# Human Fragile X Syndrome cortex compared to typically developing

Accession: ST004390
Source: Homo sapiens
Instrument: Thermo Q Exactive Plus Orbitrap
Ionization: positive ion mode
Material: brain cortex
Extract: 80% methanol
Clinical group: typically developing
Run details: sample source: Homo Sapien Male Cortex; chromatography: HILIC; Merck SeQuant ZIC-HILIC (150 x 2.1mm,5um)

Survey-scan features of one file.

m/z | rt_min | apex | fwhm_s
243.186 | 1.80 | 3.3e5 | 16
125.096 | 1.80 | 3.1e5 | 22
278.038 | 1.80 | 3.1e5 | 23
320.207 | 1.80 | 2.4e5 | 16
246.116 | 1.80 | 2.3e5 | 10
444.405 | 1.80 | 2.2e5 | 28
200.143 | 1.80 | 2.1e5 | 25
131.064 | 1.80 | 2.1e5 | 16
198.128 | 1.80 | 1.7e5 | 25
133.076 | 1.80 | 1.7e5 | 26
129.048 | 1.80 | 1.5e5 | 29
229.170 | 1.80 | 1.4e5 | 28
302.196 | 1.80 | 1.0e5 | 9
276.180 | 1.80 | 9.6e4 | 13
153.139 | 1.80 | 9.4e4 | 10
140.011 | 1.80 | 8.8e4 | 10
193.159 | 1.80 | 8.1e4 | 13
481.312 | 1.80 | 7.6e4 | 17
581.309 | 1.80 | 7.1e4 | 19
149.096 | 1.82 | 3.2e5 | 22
218.121 | 1.82 | 3.1e5 | 9
99.081 | 1.82 | 2.6e5 | 19
133.101 | 1.82 | 2.5e5 | 26
147.080 | 1.82 | 2.5e5 | 23
525.375 | 1.82 | 2.5e5 | 32
331.205 | 1.82 | 2.4e5 | 12
274.165 | 1.82 | 2.4e5 | 13
147.117 | 1.82 | 2.1e5 | 17
221.117 | 1.82 | 2.1e5 | 17
251.164 | 1.82 | 1.6e5 | 28
239.164 | 1.82 | 1.5e5 | 22
85.065 | 1.82 | 1.5e5 | 20
316.158 | 1.82 | 1.5e5 | 20
189.127 | 1.82 | 1.4e5 | 17
149.133 | 1.82 | 1.4e5 | 19
167.143 | 1.82 | 1.4e5 | 16
121.065 | 1.82 | 1.3e5 | 23
161.132 | 1.82 | 1.2e5 | 17
380.228 | 1.82 | 1.2e5 | 15
300.217 | 1.82 | 1.2e5 | 9
